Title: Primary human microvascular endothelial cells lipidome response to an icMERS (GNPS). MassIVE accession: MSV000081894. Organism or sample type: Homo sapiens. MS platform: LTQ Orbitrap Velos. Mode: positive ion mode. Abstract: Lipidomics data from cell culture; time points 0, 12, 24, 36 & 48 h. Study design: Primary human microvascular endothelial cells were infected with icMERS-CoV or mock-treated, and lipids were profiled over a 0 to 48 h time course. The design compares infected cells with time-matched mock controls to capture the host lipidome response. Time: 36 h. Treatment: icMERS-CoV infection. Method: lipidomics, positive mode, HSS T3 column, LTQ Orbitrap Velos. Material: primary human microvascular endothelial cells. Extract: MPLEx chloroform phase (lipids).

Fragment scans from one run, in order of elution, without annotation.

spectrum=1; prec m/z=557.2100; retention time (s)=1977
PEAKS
295.1953 , 3
445.3678 , 8
501.2823 , 100
502.0083 , 3
538.5950 , 4
539.4835 , 17
540.3338 , 17
549.1951 , 4

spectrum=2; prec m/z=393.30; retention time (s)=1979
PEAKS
109.1500 , 12
123.0669 , 9
149.0934 , 12
150.0261 , 9
151.1547 , 15
280.2635 , 7
281.2054 , 25
333.3980 , 7
335.3573 , 78
337.3285 , 9
351.3374 , 12
357.3873 , 17
375.3737 , 100
376.2949 , 67

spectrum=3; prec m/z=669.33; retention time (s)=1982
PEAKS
277.2856 , 14
295.2604 , 72
339.9113 , 12
369.1458 , 7
384.3678 , 6
447.0659 , 9
480.4413 , 6
557.4587 , 9
609.4077 , 6
611.5657 , 10
613.4720 , 11
650.9055 , 22
651.7437 , 58
652.3814 , 100

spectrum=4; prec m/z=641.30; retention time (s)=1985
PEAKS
267.2247 , 15
270.3391 , 65
271.2822 , 49
309.0919 , 5
311.1217 , 4
339.9978 , 6
511.3132 , 5
567.1356 , 6
585.1534 , 5
605.2645 , 4
622.5804 , 8
623.6143 , 27
624.5139 , 100
632.5403 , 4

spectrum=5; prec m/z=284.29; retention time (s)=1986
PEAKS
102.1303 , 8
127.1599 , 16
135.0869 , 19
155.1936 , 6
197.2457 , 8
200.1382 , 6
224.1582 , 20
226.2465 , 13
227.1435 , 7
239.1866 , 9
248.1705 , 27
252.1905 , 6
266.2719 , 100
267.1850 , 58

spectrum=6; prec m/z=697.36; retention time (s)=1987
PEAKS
270.3282 , 10
271.3057 , 11
305.3404 , 19
323.3245 , 46
340.0426 , 16
417.2330 , 11
441.3611 , 10
599.6472 , 12
610.1166 , 12
639.5480 , 12
641.8508 , 16
662.5221 , 9
679.3749 , 70
680.3313 , 100

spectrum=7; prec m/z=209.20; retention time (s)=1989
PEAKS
139.0947 , 6
149.0396 , 85
151.1507 , 4
163.1374 , 5
166.9974 , 49
191.0605 , 100

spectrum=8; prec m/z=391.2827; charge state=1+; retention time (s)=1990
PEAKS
113.1428 , 30
149.0023 , 100
167.0742 , 22
261.0404 , 17
279.1499 , 90

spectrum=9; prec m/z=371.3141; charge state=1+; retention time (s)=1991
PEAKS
111.0238 , 8
112.0444 , 4
129.0397 , 42
130.0362 , 14
147.0431 , 34
148.0739 , 13
241.1643 , 19
242.1651 , 30
259.1803 , 62
260.1770 , 100
353.3153 , 3
354.3997 , 4
355.2444 , 2

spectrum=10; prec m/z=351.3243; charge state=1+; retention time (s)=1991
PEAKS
95.0850 , 64
97.1007 , 41
109.1008 , 84
111.1165 , 37
113.0592 , 34
123.1165 , 79
137.1322 , 100
141.0907 , 30
151.1478 , 45
165.1270 , 30
179.1789 , 32
183.1376 , 66
333.3145 , 68
351.3230 , 79

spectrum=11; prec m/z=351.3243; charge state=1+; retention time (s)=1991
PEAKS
165.1946 , 10
183.1755 , 7
197.1575 , 7
207.2020 , 14
225.1872 , 9
239.2800 , 9
249.2458 , 7
253.2405 , 9
267.2465 , 17
281.2540 , 7
295.2830 , 7
305.3533 , 14
315.3409 , 11
333.3335 , 100

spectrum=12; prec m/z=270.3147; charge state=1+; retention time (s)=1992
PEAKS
57.0674 , 24
71.0682 , 86
85.1051 , 100
154.1342 , 5
168.0212 , 7
194.0332 , 3
195.2177 , 6
200.1846 , 7
210.2522 , 5
217.2660 , 5
224.2591 , 4
225.1059 , 4
252.2690 , 30
253.2845 , 23
